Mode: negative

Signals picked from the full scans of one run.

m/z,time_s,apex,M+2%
466.069,141,1.2e3,-
467.078,141,2.5e2,-
521.994,141,1.0e2,-
122.970,141,4.6e1,-
224.056,142,1.5e2,-
160.894,149,5.0e1,-
248.945,149,2.8e1,-
122.025,151,1.6e2,-
493.020,152,3.0e1,-
406.031,153,8.1e2,-
479.044,153,3.2e2,-
463.051,153,3.2e2,-
477.029,153,3.1e2,-
408.029,153,1.8e2,-
374.061,158,1.7e2,-
161.894,161,4.0e1,-
727.196,161,3.5e1,-
248.942,164,2.7e1,-
250.945,165,2.7e1,-
160.893,166,4.8e1,-
555.178,168,1.0e2,-
480.085,169,3.7e3,-
602.976,169,1.7e2,-
604.977,169,1.6e2,-
681.932,169,5.0e1,-
122.972,172,2.8e1,-
250.941,176,2.7e1,-
164.893,179,3.8e1,-
164.895,180,3.5e1,-
306.077,182,1.7e2,-
146.898,182,2.6e1,-
246.936,183,2.5e1,-
422.045,185,2.9e3,-
899.018,185,4.9e2,-
436.045,185,4.4e2,-
545.933,185,2.3e2,-
561.939,185,5.6e1,-
802.114,186,1.2e2,-
451.021,187,1.8e2,-
449.019,187,1.3e2,-
438.040,187,7.0e1,-
158.894,189,3.1e1,-
371.096,191,1.2e3,-
473.024,191,1.4e2,-
514.991,191,9.9e1,-
429.037,191,7.2e1,-
471.026,191,5.2e1,-
784.148,192,9.1e1,-
159.892,193,3.7e1,-
159.895,196,3.3e1,-
1041.141,199,3.6e2,-
1043.141,199,2.8e2,-
655.158,199,4.2e1,-
985.222,200,3.1e3,-
572.067,200,1.6e3,-
428.105,200,1.4e3,-
619.990,200,3.1e2,-
494.615,200,2.4e2,-
617.989,200,2.3e2,-
616.992,200,1.9e2,-
618.993,200,1.7e2,-
654.165,200,1.2e2,-
492.100,201,1.3e5,27
940.170,201,1.4e3,-
241.001,201,3.2e2,-
259.014,201,1.4e2,-
638.001,201,4.6e1,-
450.054,202,6.2e2,-
996.093,202,1.7e2,-
993.081,202,1.6e2,-
445.041,202,1.2e2,-
568.935,202,7.5e1,-
1024.171,202,7.2e1,-
448.059,203,1.9e3,-
385.114,204,6.1e1,-
596.033,204,3.5e1,-
158.897,208,2.5e1,-
388.080,209,1.3e2,-
161.893,209,3.5e1,-
158.893,210,2.9e1,-
164.894,211,3.7e1,-
755.205,212,1.9e3,12
523.074,212,8.0e1,-
811.125,212,7.9e1,-
455.101,212,7.3e1,-
160.892,212,5.1e1,-
159.895,212,3.4e1,-
609.147,214,4.1e2,-
146.899,217,2.7e1,-
159.892,218,3.7e1,-
508.100,219,4.1e2,-
164.897,220,3.5e1,-
739.210,223,8.2e4,4
1479.436,223,1.4e4,-
775.194,223,8.4e2,-
885.107,223,7.2e2,48
883.107,223,6.3e2,-
882.108,223,4.5e2,-
777.192,223,3.7e2,-
843.138,223,3.5e2,-
879.108,223,3.4e2,86
866.099,223,2.0e2,-
834.136,223,1.5e2,-
869.101,223,1.3e2,-
807.204,223,7.1e1,-
798.135,223,6.5e1,-
841.138,224,6.6e2,-
838.140,224,2.4e2,-
944.056,224,5.4e1,-
435.067,225,4.4e2,-
450.058,225,4.0e2,-
422.057,226,1.4e3,-
434.062,226,9.2e2,-
122.970,228,7.8e1,-
161.896,228,2.8e1,-
386.118,229,8.2e2,-
206.055,229,1.4e2,-
526.041,229,1.3e2,-
770.228,229,5.0e1,-
295.081,229,4.3e1,-
385.112,230,1.0e3,-
205.049,230,3.0e2,-
162.894,231,6.6e1,-
156.895,231,4.1e1,-
593.150,232,9.5e2,-
248.939,232,2.6e1,-
630.941,233,3.3e1,-
873.166,234,1.8e3,-
479.065,234,1.6e3,-
509.057,234,4.1e2,-
493.062,234,3.6e2,-
481.065,234,2.7e2,-
598.944,234,7.1e1,-
861.174,234,6.8e1,-
606.951,234,6.8e1,-
506.121,235,1.2e3,-
551.176,236,9.4e1,-
385.113,237,1.0e3,-
205.049,237,2.2e2,-
609.147,238,1.5e3,-
519.187,238,1.9e2,-
159.894,238,3.9e1,-
667.192,239,6.7e1,-
325.092,240,2.8e1,-
739.204,242,2.0e2,-
307.088,242,1.2e2,-
164.894,242,3.7e1,-
755.203,245,1.6e2,-
709.196,246,2.4e2,-
160.891,247,4.1e1,-
1341.348,248,4.4e2,-
648.165,248,1.7e2,-
1297.353,248,3.4e1,-
707.041,250,9.4e2,-
133.012,250,6.1e2,-
325.056,250,5.2e2,-
704.029,250,3.8e2,-
207.029,250,2.5e2,-
163.040,250,1.5e2,-
115.004,250,1.3e2,-
469.964,250,1.1e2,-
150.033,250,8.0e1,-
165.055,250,7.8e1,-
179.034,250,7.3e1,-
792.986,250,6.5e1,-
1359.338,250,5.5e1,-
134.020,250,5.5e1,-
721.037,250,4.6e1,-
720.027,250,4.6e1,-
225.041,251,8.1e1,-
402.092,253,3.9e2,-
975.139,254,1.4e2,-
825.081,254,7.0e1,-
593.151,255,4.5e4,-
1187.318,255,4.0e3,-
695.081,255,4.7e2,45
739.045,255,4.4e2,-
737.044,255,3.8e2,-
741.063,255,3.1e2,-
736.045,255,3.0e2,-
447.093,255,1.9e2,-
735.048,255,1.7e2,-
693.080,255,1.7e2,-
649.074,255,1.4e2,-
1241.233,255,1.2e2,-
431.104,255,1.1e2,-
691.106,255,7.2e1,-
688.076,255,7.0e1,-
651.078,255,6.4e1,-
699.078,255,4.8e1,-
765.045,255,3.7e1,-
178.844,255,3.6e1,-
661.148,255,3.4e1,-
719.029,255,3.1e1,-
595.163,256,9.0e2,-
692.073,256,1.2e2,-
796.997,256,6.4e1,-
798.995,256,4.7e1,-
794.982,257,5.0e1,-
739.208,260,2.7e2,-
